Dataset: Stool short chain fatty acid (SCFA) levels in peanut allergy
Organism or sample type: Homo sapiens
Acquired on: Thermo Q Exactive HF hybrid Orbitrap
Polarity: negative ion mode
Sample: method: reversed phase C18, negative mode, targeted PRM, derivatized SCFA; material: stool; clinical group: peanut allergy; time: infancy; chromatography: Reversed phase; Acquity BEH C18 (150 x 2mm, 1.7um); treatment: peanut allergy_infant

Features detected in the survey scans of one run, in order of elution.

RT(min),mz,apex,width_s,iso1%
10.48,329.0897,1.2e4,3,-
10.48,339.9089,6.4e3,11,-
10.48,235.8630,1.1e4,3,-
10.48,323.9388,5.0e3,8,-
10.49,174.9152,1.6e4,1,-
10.49,229.9011,5.5e3,24,-
10.50,267.8872,5.8e3,5,-
10.50,156.8947,5.2e3,9,-
10.50,415.8675,5.2e3,19,-
10.50,171.0195,4.5e3,4,-
10.51,468.8977,5.9e3,3,-
10.51,207.9843,5.3e3,15,-
10.51,407.1882,5.0e3,3,-
10.51,174.9968,1.9e4,4,-
10.52,181.0162,9.9e3,6,-
10.52,242.8749,8.3e3,2,-
10.52,366.1445,6.1e3,22,-
10.52,427.1117,5.3e3,9,-
10.52,285.2077,4.7e3,15,-
10.52,183.9127,4.7e3,6,-
10.52,330.8392,4.6e3,2,-
10.53,325.1486,8.9e3,7,-
10.53,365.8898,5.7e3,2,-
10.53,165.9300,4.7e3,4,-
10.54,261.1892,7.7e3,3,-
10.54,275.1154,4.7e3,2,-
10.54,274.9607,4.7e3,13,-
10.54,248.8914,4.6e3,7,-
10.55,313.1485,1.1e4,4,-
10.55,339.9120,7.9e3,11,-
10.55,334.9120,4.7e3,5,-
10.55,365.1410,2.9e4,19,-
10.55,166.9261,5.9e3,4,-
10.55,207.9759,5.5e3,19,-
10.55,323.9009,4.8e3,14,-
10.55,207.8781,4.6e3,10,-
10.56,215.0098,1.8e4,2,-
10.56,299.1493,1.4e4,16,-
10.56,174.9144,1.9e4,7,-
10.56,489.8305,5.7e3,7,-
10.56,358.8616,5.0e3,23,-
10.57,457.1854,5.3e3,2,-
10.57,235.8620,1.2e4,9,-
10.57,271.9023,4.8e3,16,-
10.58,466.8749,4.5e3,4,-
10.58,232.9447,4.7e3,8,-
10.59,177.9517,5.2e3,16,-
10.59,441.8935,4.7e3,4,-
10.59,433.1287,8.3e3,20,-
10.59,369.1575,4.8e3,3,-
10.59,252.8839,4.8e3,5,-
10.59,363.8895,4.6e3,11,-
10.60,283.1015,1.8e4,4,-
10.60,270.0890,1.1e4,2,-
10.60,433.8375,5.4e3,14,-
10.60,327.2182,6.6e3,3,-
10.60,354.9580,6.4e3,26,-
10.60,322.9048,5.0e3,18,-
10.61,351.1245,2.9e4,3,23
10.61,305.1189,1.9e4,2,25
10.61,327.1916,4.9e3,6,-
10.61,247.9627,4.6e3,29,-
10.61,462.8801,4.7e3,15,-
10.61,191.1074,4.5e3,10,-
10.62,290.1979,2.0e4,8,25
10.62,295.1168,6.0e3,3,-
10.62,300.9196,6.0e3,33,-
10.62,164.8969,5.3e3,34,-
10.63,171.0195,4.6e3,5,-
10.63,475.1984,6.4e3,3,-
10.63,166.9261,5.3e3,4,-
10.63,342.9481,5.0e3,22,-
10.63,189.0529,4.6e3,17,-
10.64,297.0477,6.2e3,3,-
10.64,329.2340,8.1e3,4,-
10.64,315.0584,7.6e3,3,-
10.64,172.9821,5.2e3,25,-
10.64,220.9128,5.2e3,8,-
10.64,375.8444,4.9e3,1,-
10.64,472.8316,4.6e3,3,-
10.65,355.8622,4.8e3,24,-
10.65,235.9909,1.2e4,12,-
10.65,181.0162,9.3e3,11,-
10.65,347.1003,8.7e3,3,-
10.65,320.0813,5.5e3,2,-
10.65,489.8305,5.1e3,6,-
10.65,243.0110,5.0e3,10,-
10.65,280.9387,4.7e3,4,-
10.66,174.9968,1.8e4,12,-
10.66,202.9607,5.3e3,12,-
10.66,168.0297,4.6e3,13,-
10.68,260.1828,5.5e3,3,-
10.68,468.8976,4.6e3,5,-
10.68,333.8954,5.7e3,27,-
10.68,285.9926,5.6e3,5,-
10.69,366.8881,4.6e3,25,-
10.71,339.9117,7.2e3,4,-
10.71,218.0570,5.8e3,3,-
10.71,348.8599,4.9e3,3,-
10.71,277.1847,6.6e3,17,-
10.71,352.8728,5.5e3,8,-
10.71,184.8954,4.9e3,17,-
10.72,208.0726,2.8e4,4,-
10.72,255.1514,2.0e4,3,-
10.72,364.8786,5.3e3,12,-
10.73,316.8882,4.9e3,7,-
10.74,174.9140,1.9e4,12,-
10.74,235.8613,1.3e4,9,-
10.74,180.9290,9.5e3,12,-
10.74,156.8946,4.8e3,4,-
10.74,296.1256,4.7e3,2,-
10.74,411.1611,6.9e3,3,-
10.74,339.9112,6.4e3,6,-
10.75,313.1160,1.8e4,3,-
10.76,286.0969,1.5e4,3,-
10.76,174.9977,1.3e4,2,-
10.76,183.9127,5.0e3,7,-
10.76,347.0110,4.7e3,1,-
10.76,466.8749,4.6e3,11,-
10.77,336.1936,1.1e4,3,-
10.77,199.9360,4.6e3,11,-
10.77,315.1818,7.2e3,4,-
10.77,329.2340,5.9e3,4,-
10.78,354.8962,5.2e3,4,-
10.79,227.9668,5.4e3,5,-
10.79,255.8224,5.0e3,6,-
10.79,274.9607,4.6e3,5,-
10.79,309.8706,4.6e3,8,-
10.79,240.9030,4.6e3,2,-
10.79,355.8558,4.6e3,7,-
10.79,188.9512,4.8e3,9,-
10.80,191.1074,4.6e3,14,-
10.80,323.9009,5.7e3,9,-
10.80,390.1681,4.6e3,3,-
10.81,232.9982,4.7e3,19,-
10.81,174.9961,1.9e4,10,-
10.81,235.9898,1.2e4,10,-
10.81,272.9447,5.4e3,14,-
10.82,166.9261,5.4e3,13,-
10.82,300.9196,5.0e3,10,-
10.82,483.3338,2.4e4,2,31
10.83,221.9500,5.3e3,3,-
10.83,388.8594,5.1e3,16,-
10.83,188.0349,7.4e3,6,-
10.83,237.9449,5.9e3,4,-
10.83,344.9797,5.5e3,23,-
10.83,259.8563,4.7e3,2,-
10.83,343.0803,1.4e4,3,-
10.83,242.8752,1.1e4,8,-
10.84,266.9482,1.0e4,3,-
10.84,272.0449,5.5e3,2,-
10.84,299.0637,5.4e3,2,-
10.85,339.9123,8.6e3,5,-
10.85,289.8907,4.9e3,6,-
10.85,472.8316,4.9e3,4,-
10.86,305.1189,7.9e3,3,-
10.87,187.1335,1.5e4,5,-
10.87,351.1244,1.1e4,3,-
10.87,356.2297,1.5e4,3,-
10.87,305.1975,4.8e3,5,-
10.88,312.8591,4.8e3,8,-
10.89,364.8786,5.5e3,7,-
10.89,358.8616,5.1e3,4,-
10.90,164.8969,4.7e3,4,-
10.90,481.0430,6.8e3,3,-
10.90,280.9386,5.0e3,11,-
10.91,210.9293,5.6e3,2,-
10.92,265.1426,2.4e4,3,-
10.92,174.9140,1.9e4,6,-
10.92,235.8612,1.2e4,6,-
10.92,333.1303,5.8e3,2,-
10.92,239.1290,4.8e3,11,-
10.92,207.8774,4.6e3,6,-
10.93,333.1370,1.0e4,3,-
10.93,329.2340,5.9e3,7,-
10.95,240.9029,4.6e3,2,-
10.95,269.0532,6.9e3,3,-
10.95,297.0476,5.6e3,2,-
10.95,437.2918,5.6e3,2,-
10.95,161.9129,5.0e3,8,-
10.96,361.0640,4.9e3,3,-
